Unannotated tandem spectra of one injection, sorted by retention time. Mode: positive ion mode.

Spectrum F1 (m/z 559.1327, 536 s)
strong (>30%): 559.1317
medium (5-30%): 223.0632 287.0047 301.0611 357.0670
weak (<5%): 224.0639 225.0476 226.0629 227.0439 281.0501 283.0514 285.0111 286.0081 288.0043 299.0656 300.0659 301.2118 302.0678 355.0703 356.0710 358.0665 359.0655 361.0288 373.0993 374.0989

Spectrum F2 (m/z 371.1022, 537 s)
strong (>30%): 285.0102 299.0611
medium (5-30%): 73.0470 91.0567 133.0124 149.0461 151.0192 167.0556 225.0435 266.9987 268.0005 268.9785 269.9772 281.0507 282.0549 283.0298 286.0099 287.0108 300.0619 303.0208 355.0700 368.4243
weak (<5%): 284.0323 301.0631

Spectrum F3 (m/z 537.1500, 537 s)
strong (>30%): 223.0635 225.0418 285.0089 299.0618 355.0706 356.0708
medium (5-30%): 73.0465 149.0422 167.0547 207.0320 224.0617 226.0413 266.9985 281.0522 286.0083 287.0079 300.0611 303.0209 357.0684 359.0286 371.1011 372.1011 373.0857
weak (<5%): 91.0576 227.0406 268.9785 297.0829 301.0581

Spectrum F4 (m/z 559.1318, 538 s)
strong (>30%): 559.1324
medium (5-30%): 223.0627 225.0585 287.0068 301.0596 357.0684
weak (<5%): 73.0473 167.0514 224.0637 226.0436 227.0364 268.9938 281.0491 285.0085 286.0064 288.0041 299.0636 300.0610 302.0621 355.0704 356.0715 358.0694 359.0704 361.0323 372.1050 373.1007 375.0883

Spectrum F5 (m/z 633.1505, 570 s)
strong (>30%): 633.1482
medium (5-30%): 223.0642 225.0450 225.0604 287.0070 300.0648 301.0569 355.0715 356.0721 357.0676 359.0226 373.0974
weak (<5%): 167.0547 266.9974 285.0110 299.0644 358.0699 360.0266 361.0246

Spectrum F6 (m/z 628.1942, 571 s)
strong (>30%): 223.0637 285.0099 299.0613 355.0714 356.0714
medium (5-30%): 224.0650 225.0428 226.0449 266.9958 281.0531 286.0125 297.0824 300.0627 301.0635 341.0200 357.0678 359.0285 360.0275 361.0265 371.1022 372.1023 373.0888 429.0878
weak (<5%): 149.0469 167.0557 303.0201 358.0658 430.0909

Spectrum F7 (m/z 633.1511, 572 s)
strong (>30%): 633.1506
medium (5-30%): 223.0642 225.0571 285.0103 299.0630 300.0641 301.0611 355.0702 356.0711 357.0681 358.0692
weak (<5%): 73.0473 167.0552 224.0639 226.0492 227.0419 283.0482 286.0097 287.0082 302.0615 359.0327 360.0314 361.0261 371.1017 372.1016 373.0985 374.0988 431.0894

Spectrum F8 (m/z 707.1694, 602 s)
strong (>30%): 707.1686
medium (5-30%): 223.0631 299.0630 301.0586 355.0696 356.0709 357.0685
weak (<5%): 149.0443 167.0550 224.0631 225.0577 285.0108 286.0127 287.0076 297.0822 300.0642 358.0680 359.0288 359.0665 360.0301 361.0250 362.0255 371.1012 372.1023 373.0976 429.0949 430.0902 431.0871

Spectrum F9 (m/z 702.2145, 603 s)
strong (>30%): 223.0641 299.0628 355.0698 356.0692 359.0304
medium (5-30%): 149.0428 167.0567 224.0647 225.0417 281.0526 285.0095 286.0088 297.0825 300.0615 301.0582 341.0208 357.0692 360.0290 361.0252 371.1024 372.1028 373.1044 429.0880 430.0892 431.0946 601.5182 603.5346 604.5374

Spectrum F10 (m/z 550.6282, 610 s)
strong (>30%): 550.6291
medium (5-30%): 282.2813
weak (<5%): 184.8926

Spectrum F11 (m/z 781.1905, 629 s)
strong (>30%): 184.0736 781.1876
medium (5-30%): 223.0654 299.0621 301.0583 355.0728 356.0700 357.0674 359.0275 361.0258
weak (<5%): 224.0643 225.0429 281.0502 285.0081 286.0084 287.0067 297.0859 300.0634 341.0168 358.0723 360.0318 371.1041 372.0999 373.1012 374.0966 430.0905 431.0895 432.0901

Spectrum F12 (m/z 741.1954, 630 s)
strong (>30%): 149.0453 167.0554 239.0951 299.0622 359.0307
medium (5-30%): 147.0659 221.0853 225.0415 240.0972 281.0508 282.0541 285.0091 300.0630 301.0589 341.0175 344.9772 355.0689 356.0663 360.0302 361.0273 415.0363 416.0372 429.0931 430.0905
weak (<5%): 168.0565 226.0415 326.9626 417.0369

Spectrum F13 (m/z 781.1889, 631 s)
strong (>30%): 184.0730 781.1882
medium (5-30%): 223.0645 285.0107 299.0613 300.0632 301.0596 355.0701 356.0705 357.0696 359.0263 360.0302 361.0285 371.0981 373.1011
weak (<5%): 124.9994 167.0560 224.0647 225.0491 287.0056 341.0182 358.0668 359.0680 372.0988 429.0867 430.0886 431.0898 432.0869

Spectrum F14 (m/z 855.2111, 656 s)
strong (>30%): 355.0695 356.0709 357.0677 855.2076
medium (5-30%): 223.0647 281.0509 285.0089 287.0046 299.0618 300.0609 301.0601 341.0191 358.0679 359.0294 360.0293 361.0289 371.0989 372.1013 373.0982 374.0945 429.0901 430.0907 431.0865
weak (<5%): 224.0638 225.0581 286.0107 297.0814 447.1174

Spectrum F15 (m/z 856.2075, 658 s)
strong (>30%): 856.2084
medium (5-30%): 190.9032 223.0639 281.0550 283.0166 285.0108 297.0855 299.0634 300.0654 301.0578 355.0713 356.0728 357.0667 359.0354 360.0372 371.1055 373.0987 430.0830

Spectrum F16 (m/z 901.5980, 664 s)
strong (>30%): 901.5984
weak (<5%): 157.1188 417.2456 533.3318 591.3618 649.4106 879.5800 899.6364

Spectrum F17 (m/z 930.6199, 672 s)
strong (>30%): 930.6177
weak (<5%): 87.0426 417.2443 475.3006 533.3449 649.4118

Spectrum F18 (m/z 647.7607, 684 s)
strong (>30%): 647.7571
medium (5-30%): 475.2872 632.0910 632.4218 632.7613

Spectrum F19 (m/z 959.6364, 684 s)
strong (>30%): 959.6407
weak (<5%): 533.3293 591.3702 707.4467 823.5339 957.1591

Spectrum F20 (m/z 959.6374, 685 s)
strong (>30%): 959.6415
weak (<5%): 87.0444 157.1231 475.2928 707.4590 957.6597

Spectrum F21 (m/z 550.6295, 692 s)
strong (>30%): 550.6286

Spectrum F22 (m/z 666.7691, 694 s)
strong (>30%): 666.7709
medium (5-30%): 417.2488 651.4374 651.7635 664.4794
weak (<5%): 533.3268 663.4913

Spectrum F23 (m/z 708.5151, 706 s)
strong (>30%): 495.2683 551.3290 552.3317 607.3906 608.3950 663.4595 664.4597
medium (5-30%): 439.2028 496.2701 553.3365 609.3970 665.4594 686.1164 686.4541 686.7874 705.4607 706.4769
weak (<5%): 497.2820 666.4743 705.8089 706.1274

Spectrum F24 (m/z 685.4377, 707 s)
strong (>30%): 685.4376

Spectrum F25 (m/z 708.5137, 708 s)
strong (>30%): 495.2678 551.3292 552.3315 607.3929 608.3952 663.4547 664.4597
medium (5-30%): 439.2025 496.2690 553.3419 609.4010 665.4694 686.1193 686.4614 705.5349
weak (<5%): 440.2027 497.2721 687.1379 705.4686 705.8007 708.5203

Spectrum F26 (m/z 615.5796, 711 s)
strong (>30%): 615.5820
weak (<5%): 613.5583

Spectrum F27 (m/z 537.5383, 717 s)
strong (>30%): 282.2805
medium (5-30%): 281.2972 283.2836 299.3076 300.3102
weak (<5%): 282.2232 284.2856 537.5366

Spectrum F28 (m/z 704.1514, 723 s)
strong (>30%): 226.9489 423.2626 510.3301 690.1393 690.4662 690.8015
medium (5-30%): 452.2817 551.3268

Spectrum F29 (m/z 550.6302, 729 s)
strong (>30%): 550.6287

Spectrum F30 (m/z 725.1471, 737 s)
strong (>30%): 685.4385 725.1465
medium (5-30%): 423.2607 686.4398 709.4751
weak (<5%): 604.5346 707.4600 709.8180

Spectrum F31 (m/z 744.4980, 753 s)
strong (>30%): 744.4945
medium (5-30%): 158.9631 539.3526 724.8056 729.4886

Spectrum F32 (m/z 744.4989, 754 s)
strong (>30%): 744.4959
medium (5-30%): 423.7676 729.1613
weak (<5%): 568.3688 591.3680

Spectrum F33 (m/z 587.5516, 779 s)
strong (>30%): 587.5485
medium (5-30%): 587.4764
weak (<5%): 587.4226

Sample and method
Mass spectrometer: maXis
Study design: Untargeted LC-MS/MS metabolomics of commercial candy and confectionery products from the Global FoodOmics project. Each food item is extracted with ethanol and compared across product types; blanks and a standard mix are included.
Method: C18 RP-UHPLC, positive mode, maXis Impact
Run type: blank
Data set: GFOP - Food - Plate23 candy complex
MassIVE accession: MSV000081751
